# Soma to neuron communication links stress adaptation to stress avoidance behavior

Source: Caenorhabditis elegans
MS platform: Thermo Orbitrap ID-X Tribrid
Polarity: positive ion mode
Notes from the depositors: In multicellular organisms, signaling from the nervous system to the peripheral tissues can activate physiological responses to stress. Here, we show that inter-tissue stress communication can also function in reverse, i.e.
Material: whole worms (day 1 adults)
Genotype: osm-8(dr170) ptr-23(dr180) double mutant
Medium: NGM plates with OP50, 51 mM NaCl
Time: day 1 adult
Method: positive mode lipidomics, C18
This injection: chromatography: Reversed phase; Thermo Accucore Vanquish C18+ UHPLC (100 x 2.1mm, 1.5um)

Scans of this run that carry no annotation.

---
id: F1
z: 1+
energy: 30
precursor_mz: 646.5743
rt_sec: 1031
mz_array: [71.842, 646.574]
intensity_array: [6, 100]

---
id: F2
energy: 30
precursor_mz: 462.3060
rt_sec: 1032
mz_array: [59.060, 88.112, 102.127, 139.855]
intensity_array: [56, 100, 73, 37]

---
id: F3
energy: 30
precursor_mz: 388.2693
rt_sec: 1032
mz_array: [51.387, 66.577, 67.267, 86.094, 88.112, 90.548, 285.499, 342.069]
intensity_array: [18, 18, 18, 19, 100, 18, 17, 16]

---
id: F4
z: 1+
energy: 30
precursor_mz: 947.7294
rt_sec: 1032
mz_array: [113.039, 192.065, 220.058, 252.087, 258.824, 287.136, 335.783, 518.748, 672.884, 682.380]
intensity_array: [14, 100, 14, 43, 13, 13, 14, 14, 14, 13]

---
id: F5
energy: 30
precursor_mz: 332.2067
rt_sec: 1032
mz_array: [60.289, 61.301, 88.112, 109.090]
intensity_array: [66, 57, 100, 66]

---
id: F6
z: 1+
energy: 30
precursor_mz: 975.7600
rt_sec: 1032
mz_array: [252.088, 328.698, 355.419, 582.622, 656.440]
intensity_array: [100, 56, 60, 61, 65]

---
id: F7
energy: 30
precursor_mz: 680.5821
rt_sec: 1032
mz_array: [237.872, 247.245, 313.308, 495.267, 551.327]
intensity_array: [50, 60, 53, 100, 62]

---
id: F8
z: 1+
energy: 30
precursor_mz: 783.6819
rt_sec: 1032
mz_array: [105.100, 184.075, 363.294, 363.701, 398.659, 681.873]
intensity_array: [61, 100, 73, 58, 68, 66]

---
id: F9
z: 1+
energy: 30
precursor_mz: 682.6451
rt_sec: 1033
mz_array: [88.112, 250.253, 259.786, 266.815, 370.368]
intensity_array: [100, 55, 39, 42, 37]

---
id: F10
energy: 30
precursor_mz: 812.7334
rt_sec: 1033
mz_array: [88.112, 93.070, 95.085, 109.101, 163.149, 184.073, 671.597, 672.599]
intensity_array: [100, 3, 4, 4, 2, 5, 45, 11]

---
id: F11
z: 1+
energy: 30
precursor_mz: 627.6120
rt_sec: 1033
mz_array: [238.253, 250.253, 251.257, 252.262, 268.263, 269.267, 286.273, 287.278, 591.584, 609.600]
intensity_array: [17, 55, 67, 27, 33, 28, 33, 22, 25, 100]

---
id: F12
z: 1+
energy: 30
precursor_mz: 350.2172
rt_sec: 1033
mz_array: [74.970, 102.064, 115.154, 180.876, 293.718, 315.698]
intensity_array: [85, 98, 91, 96, 100, 87]

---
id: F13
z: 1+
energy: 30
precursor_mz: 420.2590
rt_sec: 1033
mz_array: [57.034, 135.028, 190.055, 213.992, 310.843]
intensity_array: [100, 95, 96, 96, 97]

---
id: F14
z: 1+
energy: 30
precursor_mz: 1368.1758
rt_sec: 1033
mz_array: [184.075, 229.076, 339.290, 353.305, 406.309, 845.745, 854.946, 879.809, 1019.872]
intensity_array: [7, 9, 100, 12, 26, 8, 8, 9, 9]

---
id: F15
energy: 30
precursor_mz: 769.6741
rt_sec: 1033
mz_array: [83.049, 113.059, 173.082, 709.570]
intensity_array: [30, 100, 44, 61]

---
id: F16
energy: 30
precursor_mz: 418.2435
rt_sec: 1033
mz_array: [88.112, 93.961, 95.015, 142.079, 224.944, 258.761, 325.791]
intensity_array: [100, 46, 44, 43, 45, 52, 51]

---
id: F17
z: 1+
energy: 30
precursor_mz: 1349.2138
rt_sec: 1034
mz_array: [238.254, 250.253, 268.263, 576.576, 588.574, 606.585]
intensity_array: [20, 100, 14, 12, 28, 13]

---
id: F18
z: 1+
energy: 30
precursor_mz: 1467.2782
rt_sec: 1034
mz_array: [173.081, 184.074, 215.146, 339.291, 578.226, 1034.148, 1059.252, 1454.238]
intensity_array: [100, 55, 29, 50, 33, 36, 36, 30]

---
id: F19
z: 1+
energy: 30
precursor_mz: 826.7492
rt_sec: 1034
mz_array: [102.091, 102.128, 137.016, 146.983, 168.958, 184.073, 436.717, 475.171]
intensity_array: [4, 100, 4, 4, 4, 16, 4, 4]

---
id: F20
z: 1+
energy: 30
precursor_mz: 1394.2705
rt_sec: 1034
mz_array: [166.822, 250.254, 387.113, 484.444, 635.526, 678.152, 747.603, 865.659, 1247.869, 1291.016]
intensity_array: [84, 92, 90, 84, 93, 89, 91, 86, 100, 87]

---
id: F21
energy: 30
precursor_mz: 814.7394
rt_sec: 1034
mz_array: [88.112, 89.115, 184.073, 238.252, 250.253, 250.284, 268.263, 604.601, 616.603, 673.612]
intensity_array: [36, 9, 44, 20, 100, 7, 8, 8, 17, 6]

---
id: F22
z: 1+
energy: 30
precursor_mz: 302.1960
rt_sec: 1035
mz_array: [68.138, 88.699, 107.429, 115.015, 212.746]
intensity_array: [86, 79, 100, 89, 82]

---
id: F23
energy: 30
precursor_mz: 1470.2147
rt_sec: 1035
mz_array: [184.074, 202.107, 339.290, 353.304, 638.105]
intensity_array: [63, 42, 100, 38, 35]

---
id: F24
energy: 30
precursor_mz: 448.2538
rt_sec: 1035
mz_array: [88.112, 182.186, 247.912, 271.881]
intensity_array: [100, 16, 17, 15]

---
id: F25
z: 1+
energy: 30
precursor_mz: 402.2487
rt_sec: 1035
mz_array: [62.084, 75.068, 88.112, 102.128, 142.129, 169.087, 342.794]
intensity_array: [27, 26, 100, 45, 30, 27, 30]

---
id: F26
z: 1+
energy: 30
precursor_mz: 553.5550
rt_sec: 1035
mz_array: [59.061, 129.090, 375.251, 497.012]
intensity_array: [100, 71, 64, 74]

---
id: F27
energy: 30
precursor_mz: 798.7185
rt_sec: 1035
mz_array: [179.132, 184.074, 250.253, 375.102]
intensity_array: [48, 100, 88, 53]

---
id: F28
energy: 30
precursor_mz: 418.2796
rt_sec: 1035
mz_array: [59.060, 88.112, 102.127, 169.085]
intensity_array: [63, 100, 51, 39]

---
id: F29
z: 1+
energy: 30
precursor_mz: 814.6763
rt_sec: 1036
mz_array: [88.112, 89.116, 184.073, 238.253, 250.254, 268.265, 616.606, 673.599, 792.920]
intensity_array: [100, 15, 98, 15, 62, 11, 24, 12, 9]

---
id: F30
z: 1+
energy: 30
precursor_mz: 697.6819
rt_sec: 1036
mz_array: [74.096, 115.052, 159.695, 194.564, 365.236]
intensity_array: [100, 38, 42, 41, 39]

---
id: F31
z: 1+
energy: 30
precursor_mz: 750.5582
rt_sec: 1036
mz_array: [88.112, 209.981, 276.076, 403.198]
intensity_array: [100, 3, 4, 4]

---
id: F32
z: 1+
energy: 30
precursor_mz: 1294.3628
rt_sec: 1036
mz_array: [267.002, 281.052, 285.010, 299.062, 341.017, 355.070, 356.070, 359.029, 360.029, 445.905]
intensity_array: [17, 17, 48, 23, 18, 100, 35, 40, 22, 16]

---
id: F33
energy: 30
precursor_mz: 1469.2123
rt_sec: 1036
mz_array: [184.074, 252.878, 284.915, 339.290, 674.016, 920.722]
intensity_array: [79, 61, 66, 100, 64, 77]

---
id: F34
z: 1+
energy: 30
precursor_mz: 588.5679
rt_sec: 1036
mz_array: [250.253, 251.257, 588.570]
intensity_array: [100, 3, 15]

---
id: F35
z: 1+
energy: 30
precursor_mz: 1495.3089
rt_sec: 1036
mz_array: [172.468, 184.072, 391.171, 519.935]
intensity_array: [83, 100, 89, 92]

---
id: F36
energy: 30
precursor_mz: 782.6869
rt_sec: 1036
mz_array: [113.060, 129.307, 162.059, 184.074]
intensity_array: [65, 65, 53, 100]

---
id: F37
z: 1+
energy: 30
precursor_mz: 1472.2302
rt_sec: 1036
mz_array: [373.216, 410.152, 747.617]
intensity_array: [24, 25, 100]

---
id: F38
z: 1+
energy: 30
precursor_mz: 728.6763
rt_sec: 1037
mz_array: [646.577, 699.874]
intensity_array: [100, 28]

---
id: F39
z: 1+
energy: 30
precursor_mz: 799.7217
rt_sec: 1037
mz_array: [99.250, 184.073, 202.657, 703.986]
intensity_array: [20, 100, 22, 22]

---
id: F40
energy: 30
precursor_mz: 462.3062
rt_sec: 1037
mz_array: [59.060, 86.900, 88.112, 102.128, 111.936, 115.975, 147.048, 154.996]
intensity_array: [66, 31, 100, 64, 33, 37, 34, 38]

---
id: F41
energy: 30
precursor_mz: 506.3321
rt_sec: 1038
mz_array: [88.112, 99.043, 132.129, 345.744]
intensity_array: [100, 18, 13, 15]

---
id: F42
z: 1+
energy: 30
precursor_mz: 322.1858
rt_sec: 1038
mz_array: [59.802, 67.507, 75.070, 92.858, 134.780]
intensity_array: [87, 86, 84, 100, 84]

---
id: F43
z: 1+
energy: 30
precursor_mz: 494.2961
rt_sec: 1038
mz_array: [67.854, 102.128]
intensity_array: [51, 100]

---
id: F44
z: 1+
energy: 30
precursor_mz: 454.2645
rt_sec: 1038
mz_array: [51.061, 74.884, 88.112, 105.143, 431.781]
intensity_array: [71, 76, 100, 85, 81]

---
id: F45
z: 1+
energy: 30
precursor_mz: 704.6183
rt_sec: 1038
mz_array: [91.117, 104.964, 111.947, 148.003, 409.331, 419.316, 585.487, 704.622]
intensity_array: [18, 17, 21, 17, 34, 47, 30, 100]

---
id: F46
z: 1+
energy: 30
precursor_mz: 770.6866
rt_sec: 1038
mz_array: [113.060, 184.074, 353.306, 367.323]
intensity_array: [33, 37, 100, 63]

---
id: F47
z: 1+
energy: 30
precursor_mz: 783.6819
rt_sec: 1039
mz_array: [88.112, 184.073, 337.319, 536.766]
intensity_array: [100, 79, 11, 11]

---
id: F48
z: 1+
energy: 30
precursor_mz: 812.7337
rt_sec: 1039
mz_array: [88.112, 184.074, 410.486, 536.106, 671.594]
intensity_array: [100, 20, 12, 13, 32]

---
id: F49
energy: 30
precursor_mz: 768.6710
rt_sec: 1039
mz_array: [125.841, 164.009, 336.926, 445.331, 447.344, 725.543]
intensity_array: [67, 85, 68, 88, 78, 100]

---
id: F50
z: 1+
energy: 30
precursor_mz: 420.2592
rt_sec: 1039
mz_array: [50.029, 59.060, 88.112, 109.079, 206.204, 314.859]
intensity_array: [55, 86, 100, 56, 58, 64]

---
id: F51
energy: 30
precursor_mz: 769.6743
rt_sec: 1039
mz_array: [95.086, 184.074, 191.059, 318.244, 353.306, 365.308, 460.391]
intensity_array: [66, 70, 69, 66, 100, 80, 57]

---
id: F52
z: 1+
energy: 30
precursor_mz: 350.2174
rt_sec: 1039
mz_array: [58.772, 68.968, 74.332, 138.991, 158.318]
intensity_array: [83, 100, 85, 78, 82]

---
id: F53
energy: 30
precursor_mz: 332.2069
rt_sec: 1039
mz_array: [65.852, 68.985, 75.548, 86.806, 88.112, 122.250, 140.278, 177.041]
intensity_array: [62, 52, 53, 60, 100, 50, 52, 63]

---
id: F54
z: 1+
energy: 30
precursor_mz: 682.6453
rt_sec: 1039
mz_array: [86.297, 90.236, 101.232, 108.162, 150.073, 180.522, 253.835]
intensity_array: [100, 93, 89, 83, 83, 91, 95]

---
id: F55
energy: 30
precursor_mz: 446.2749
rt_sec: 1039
mz_array: [54.204, 55.239, 81.640, 88.112, 102.128]
intensity_array: [22, 21, 20, 100, 22]

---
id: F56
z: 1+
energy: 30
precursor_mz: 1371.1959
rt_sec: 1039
mz_array: [184.073, 198.223, 323.127, 324.244, 443.388, 520.087]
intensity_array: [100, 85, 74, 71, 77, 85]

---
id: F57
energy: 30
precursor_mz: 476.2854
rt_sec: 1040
mz_array: [59.060, 67.071, 71.878, 110.158, 134.367, 215.286, 266.655]
intensity_array: [100, 63, 82, 72, 61, 62, 68]

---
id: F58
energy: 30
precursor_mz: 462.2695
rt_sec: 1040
mz_array: [88.112, 97.064, 102.127, 248.161, 311.716]
intensity_array: [100, 59, 80, 41, 47]

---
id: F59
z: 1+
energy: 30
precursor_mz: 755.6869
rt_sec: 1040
mz_array: [103.874, 124.074, 327.086, 365.147]
intensity_array: [94, 92, 95, 100]

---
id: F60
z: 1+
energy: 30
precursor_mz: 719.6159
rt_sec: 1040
mz_array: [79.958, 659.595, 719.615]
intensity_array: [6, 4, 100]

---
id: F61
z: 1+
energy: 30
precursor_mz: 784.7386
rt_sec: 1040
mz_array: [88.112, 184.073]
intensity_array: [100, 5]

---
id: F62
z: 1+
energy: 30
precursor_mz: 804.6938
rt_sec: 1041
mz_array: [86.096, 184.052, 184.073, 185.077, 186.077, 753.321]
intensity_array: [3, 4, 100, 22, 14, 2]

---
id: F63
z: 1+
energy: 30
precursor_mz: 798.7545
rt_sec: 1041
mz_array: [102.127, 238.253, 239.256, 250.253, 251.256, 252.260, 617.607, 618.611, 620.625, 636.621]
intensity_array: [40, 16, 16, 100, 96, 24, 8, 26, 12, 7]

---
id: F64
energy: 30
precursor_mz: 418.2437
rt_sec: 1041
mz_array: [74.096, 88.112, 90.029, 201.148, 349.083]
intensity_array: [36, 100, 35, 35, 38]

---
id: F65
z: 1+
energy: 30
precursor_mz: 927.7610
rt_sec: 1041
mz_array: [144.065, 199.163, 331.820, 342.707, 405.121, 548.500, 667.770, 706.401, 794.615, 913.072]
intensity_array: [100, 68, 72, 71, 70, 71, 70, 79, 71, 79]

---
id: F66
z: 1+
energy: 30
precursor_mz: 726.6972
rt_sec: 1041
mz_array: [86.981, 87.597, 105.363, 333.593, 572.779]
intensity_array: [86, 94, 91, 90, 100]

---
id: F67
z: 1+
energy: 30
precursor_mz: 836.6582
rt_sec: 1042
mz_array: [92.963, 184.073, 470.311, 836.657]
intensity_array: [6, 2, 1, 100]

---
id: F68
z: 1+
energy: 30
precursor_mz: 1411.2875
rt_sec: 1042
mz_array: [173.081, 184.074, 384.428, 680.681]
intensity_array: [100, 69, 59, 70]

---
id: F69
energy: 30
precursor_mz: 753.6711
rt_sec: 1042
mz_array: [91.003, 155.075, 184.074, 240.028]
intensity_array: [50, 57, 100, 55]

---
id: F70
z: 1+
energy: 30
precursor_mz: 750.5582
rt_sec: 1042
mz_array: [85.859, 88.112, 172.931, 194.877, 204.638]
intensity_array: [4, 100, 4, 4, 4]

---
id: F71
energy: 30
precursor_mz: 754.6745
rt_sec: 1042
mz_array: [104.368, 125.961, 133.437, 133.780, 240.662, 256.664]
intensity_array: [96, 95, 97, 84, 100, 99]

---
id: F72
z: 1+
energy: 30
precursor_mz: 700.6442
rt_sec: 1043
mz_array: [113.059, 265.765, 275.698]
intensity_array: [100, 39, 41]

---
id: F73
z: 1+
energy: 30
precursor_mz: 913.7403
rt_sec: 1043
mz_array: [175.086, 659.021, 661.205, 776.813, 794.596]
intensity_array: [65, 65, 75, 59, 100]

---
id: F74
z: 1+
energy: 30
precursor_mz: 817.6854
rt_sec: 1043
mz_array: [184.073, 238.253, 239.256, 250.252, 251.256, 252.260, 268.263, 617.609, 618.617, 619.614]
intensity_array: [100, 13, 10, 39, 47, 19, 7, 5, 8, 8]

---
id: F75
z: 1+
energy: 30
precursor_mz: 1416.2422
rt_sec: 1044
mz_array: [174.906, 184.073, 416.765, 719.613, 964.450, 1014.031]
intensity_array: [26, 79, 28, 100, 28, 32]

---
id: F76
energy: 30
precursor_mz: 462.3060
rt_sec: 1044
mz_array: [57.070, 58.917, 88.112, 97.101, 102.127, 111.117, 113.060, 158.940, 310.844]
intensity_array: [52, 29, 100, 60, 62, 29, 29, 26, 27]

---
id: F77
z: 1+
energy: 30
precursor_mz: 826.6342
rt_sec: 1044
mz_array: [102.128, 184.073, 193.217, 552.384]
intensity_array: [61, 100, 40, 36]

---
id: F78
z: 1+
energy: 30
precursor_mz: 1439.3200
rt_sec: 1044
mz_array: [176.072, 184.074, 228.870, 316.003]
intensity_array: [21, 100, 24, 29]

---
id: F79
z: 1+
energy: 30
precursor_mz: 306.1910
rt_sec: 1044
mz_array: [61.235, 61.529, 62.348, 142.576]
intensity_array: [100, 99, 93, 100]

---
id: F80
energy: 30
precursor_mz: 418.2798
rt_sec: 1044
mz_array: [88.112, 102.128, 109.142, 392.928]
intensity_array: [100, 58, 41, 40]

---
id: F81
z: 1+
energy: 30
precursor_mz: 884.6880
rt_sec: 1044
mz_array: [150.962, 274.165, 702.640, 761.124, 794.607]
intensity_array: [26, 29, 28, 30, 100]

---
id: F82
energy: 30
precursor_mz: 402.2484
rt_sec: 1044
mz_array: [55.924, 56.071, 88.112, 102.127, 203.931]
intensity_array: [26, 25, 100, 77, 26]

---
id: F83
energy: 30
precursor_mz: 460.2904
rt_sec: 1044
mz_array: [74.096, 88.112, 102.128, 119.085, 159.066, 372.768, 383.315]
intensity_array: [28, 63, 39, 100, 68, 25, 58]

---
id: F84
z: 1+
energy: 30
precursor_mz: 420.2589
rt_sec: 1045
mz_array: [68.214, 78.816, 81.181, 88.112, 90.279, 174.289, 214.707]
intensity_array: [73, 84, 86, 100, 86, 99, 97]

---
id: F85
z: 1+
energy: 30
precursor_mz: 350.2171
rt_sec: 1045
mz_array: [55.851, 56.120, 57.744, 64.692, 99.305, 103.838, 244.301]
intensity_array: [92, 87, 96, 100, 100, 91, 93]

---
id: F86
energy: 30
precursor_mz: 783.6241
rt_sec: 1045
mz_array: [88.112, 184.073, 340.321, 655.762]
intensity_array: [87, 100, 33, 37]

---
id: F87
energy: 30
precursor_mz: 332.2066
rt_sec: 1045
mz_array: [70.116, 70.783, 88.112, 157.416, 163.527, 169.331, 190.852, 234.547]
intensity_array: [43, 51, 100, 39, 45, 42, 39, 37]

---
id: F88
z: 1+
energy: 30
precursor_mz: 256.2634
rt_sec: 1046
mz_array: [54.215, 57.394, 61.729, 95.803, 111.043, 172.351, 256.263]
intensity_array: [11, 13, 13, 13, 13, 12, 100]

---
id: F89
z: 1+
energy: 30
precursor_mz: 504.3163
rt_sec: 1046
mz_array: [58.184, 64.757, 81.809, 88.112, 105.815, 129.704, 221.350, 302.290]
intensity_array: [26, 26, 23, 100, 26, 23, 25, 23]

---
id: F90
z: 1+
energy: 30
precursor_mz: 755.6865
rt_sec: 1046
mz_array: [98.034, 113.060, 309.122, 387.131, 428.740, 465.571]
intensity_array: [39, 100, 36, 36, 35, 40]

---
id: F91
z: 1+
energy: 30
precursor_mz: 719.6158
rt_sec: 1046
mz_array: [79.958, 119.091, 230.225, 352.289, 440.974, 659.588, 719.616]
intensity_array: [5, 2, 2, 2, 2, 4, 100]

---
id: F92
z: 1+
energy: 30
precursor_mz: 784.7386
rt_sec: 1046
mz_array: [88.112, 90.064, 184.073, 199.884, 484.992]
intensity_array: [100, 8, 16, 7, 7]

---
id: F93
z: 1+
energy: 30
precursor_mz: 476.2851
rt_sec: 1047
mz_array: [57.082, 59.060, 88.112, 102.127]
intensity_array: [27, 38, 100, 50]

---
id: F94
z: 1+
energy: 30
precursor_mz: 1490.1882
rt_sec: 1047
mz_array: [243.815, 436.227, 485.262, 605.582, 647.554, 1100.805]
intensity_array: [54, 53, 53, 100, 55, 60]

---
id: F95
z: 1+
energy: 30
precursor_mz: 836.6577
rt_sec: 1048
mz_array: [90.862, 92.963, 184.073, 185.078, 439.456, 836.657]
intensity_array: [1, 5, 5, 1, 1, 100]

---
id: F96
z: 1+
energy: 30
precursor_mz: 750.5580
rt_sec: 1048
mz_array: [82.662, 88.112, 103.184, 127.372, 206.103, 427.085]
intensity_array: [3, 100, 3, 3, 3, 3]

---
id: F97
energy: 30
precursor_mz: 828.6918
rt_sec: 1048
mz_array: [90.030, 184.073, 516.770, 556.384, 787.120]
intensity_array: [20, 100, 21, 23, 26]

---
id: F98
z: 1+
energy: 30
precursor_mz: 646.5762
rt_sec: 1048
mz_array: [79.993, 125.633, 239.715, 646.568]
intensity_array: [37, 40, 33, 100]

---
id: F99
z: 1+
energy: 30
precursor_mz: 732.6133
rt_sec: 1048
mz_array: [85.101, 89.059, 133.086, 223.192, 241.303, 591.568]
intensity_array: [48, 44, 25, 28, 26, 100]

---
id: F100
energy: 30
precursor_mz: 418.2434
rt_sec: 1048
mz_array: [60.050, 88.112, 99.011, 102.127, 136.913, 160.838, 204.859, 223.902]
intensity_array: [29, 100, 27, 62, 31, 32, 26, 27]

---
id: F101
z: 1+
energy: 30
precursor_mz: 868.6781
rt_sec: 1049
mz_array: [124.999, 130.872, 184.073, 868.683]
intensity_array: [2, 2, 100, 72]

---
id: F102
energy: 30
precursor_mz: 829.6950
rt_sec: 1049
mz_array: [145.881, 180.480, 184.052, 184.073]
intensity_array: [2, 2, 5, 100]

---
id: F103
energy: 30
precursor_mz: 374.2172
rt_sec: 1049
mz_array: [57.963, 74.096, 88.112, 147.009, 267.123]
intensity_array: [26, 36, 100, 31, 28]

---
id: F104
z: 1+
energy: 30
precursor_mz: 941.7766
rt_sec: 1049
mz_array: [100.873, 108.490, 158.081]
intensity_array: [32, 27, 100]

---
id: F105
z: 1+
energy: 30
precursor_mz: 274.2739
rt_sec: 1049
mz_array: [78.239, 102.151, 120.576, 121.022, 261.112, 274.274]
intensity_array: [13, 11, 14, 13, 16, 100]

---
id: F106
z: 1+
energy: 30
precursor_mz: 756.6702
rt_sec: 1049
mz_array: [113.059, 173.081, 278.698, 397.875, 465.471]
intensity_array: [100, 58, 17, 15, 15]

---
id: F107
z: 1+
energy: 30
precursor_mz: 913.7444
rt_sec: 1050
mz_array: [158.081, 160.006, 218.102, 562.547, 611.145]
intensity_array: [100, 18, 28, 18, 17]

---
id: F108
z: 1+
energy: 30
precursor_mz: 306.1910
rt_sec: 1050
mz_array: [64.604, 88.940, 113.059, 249.949]
intensity_array: [97, 100, 95, 83]

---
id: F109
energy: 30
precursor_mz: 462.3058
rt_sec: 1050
mz_array: [59.060, 88.112, 97.065, 102.128, 166.051]
intensity_array: [38, 100, 33, 86, 31]

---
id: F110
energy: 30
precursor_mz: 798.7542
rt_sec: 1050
mz_array: [102.128, 138.966, 142.991, 154.873, 184.074, 250.253, 251.257, 607.195]
intensity_array: [73, 15, 19, 16, 48, 100, 40, 18]

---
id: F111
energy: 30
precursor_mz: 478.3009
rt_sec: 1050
mz_array: [59.061, 88.112, 99.044, 102.056, 109.878, 145.062, 402.478]
intensity_array: [4, 100, 4, 3, 3, 3, 3]

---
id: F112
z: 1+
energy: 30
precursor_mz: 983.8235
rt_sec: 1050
mz_array: [312.683, 950.028]
intensity_array: [86, 100]

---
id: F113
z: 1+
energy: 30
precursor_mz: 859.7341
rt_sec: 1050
mz_array: [91.409, 94.043, 114.202, 184.073, 259.542, 440.431]
intensity_array: [50, 44, 45, 100, 47, 54]

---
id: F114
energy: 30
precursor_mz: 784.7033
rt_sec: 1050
mz_array: [88.112, 164.008, 184.074, 528.037, 704.411]
intensity_array: [100, 12, 15, 6, 6]

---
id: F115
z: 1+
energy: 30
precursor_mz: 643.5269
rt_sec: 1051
mz_array: [71.503, 643.526]
intensity_array: [4, 100]

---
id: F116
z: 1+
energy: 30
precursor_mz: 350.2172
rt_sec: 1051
mz_array: [64.874, 76.010, 76.291, 89.843, 119.848, 122.706, 185.583, 250.609]
intensity_array: [97, 91, 81, 100, 89, 86, 92, 83]

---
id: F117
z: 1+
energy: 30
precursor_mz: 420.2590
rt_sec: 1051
mz_array: [59.060, 88.112, 265.195]
intensity_array: [100, 81, 51]

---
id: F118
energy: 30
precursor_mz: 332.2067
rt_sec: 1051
mz_array: [56.038, 88.112, 112.047, 131.140, 169.086, 272.339]
intensity_array: [84, 92, 71, 100, 75, 62]
